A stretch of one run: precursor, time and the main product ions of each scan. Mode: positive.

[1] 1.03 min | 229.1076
+++ [>25%]: [86.0965 116.0706]
++ [5-25%]: [70.0654]
+ [<5%]: [69.0702]

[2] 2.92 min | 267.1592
+++ [>25%]: [97.0649 123.0805 135.0805 161.0961 181.0861 189.1275 249.1484 257.0922 267.1582]
++ [5-25%]: [69.0338 71.0495 74.0603 81.0701 93.0699 95.0856 105.0700 107.0856 109.0649 119.0856 120.0809 133.1012 137.0961 149.0961 151.0753 163.1117 207.1380 231.1383 249.0661]

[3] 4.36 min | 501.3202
+++ [>25%]: [107.0857 501.3244]
++ [5-25%]: [81.0701 93.0700 95.0856 105.0699 109.0651 109.1013 111.0805 119.0856 121.1012 123.0804 123.1171 125.0962 131.0854 133.1012 135.0806 135.1168 137.0960 145.1010 149.0963 159.1170 161.0965 163.1117 173.1327 187.1481 465.3014 483.3170]

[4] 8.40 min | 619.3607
+++ [>25%]: [619.3568]
++ [5-25%]: [67.0546 78.9811 81.0703 95.0859 149.0233 152.8960 287.0781 329.0758 414.8783]

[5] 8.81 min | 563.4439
+++ [>25%]: [563.4493]
++ [5-25%]: [69.0702 81.0702 93.0699 95.0855 95.9047 107.0852 109.1010 121.1014 123.1173 135.1166 159.1172 189.1643 255.2103 533.4305]

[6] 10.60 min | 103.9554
+++ [>25%]: [62.9295]
++ [5-25%]: [60.0812]
+ [<5%]: [58.0656]

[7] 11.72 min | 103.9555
+++ [>25%]: [60.0812 62.9295]
+ [<5%]: [58.0656 80.9399 103.9556]

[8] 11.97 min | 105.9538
+++ [>25%]: [64.9276 97.0077]
++ [5-25%]: [60.9869 78.9972 99.0032]
+ [<5%]: [63.9277 80.9929 100.9992]

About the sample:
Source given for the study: environmental samples
Instrument: Q Exactive
Study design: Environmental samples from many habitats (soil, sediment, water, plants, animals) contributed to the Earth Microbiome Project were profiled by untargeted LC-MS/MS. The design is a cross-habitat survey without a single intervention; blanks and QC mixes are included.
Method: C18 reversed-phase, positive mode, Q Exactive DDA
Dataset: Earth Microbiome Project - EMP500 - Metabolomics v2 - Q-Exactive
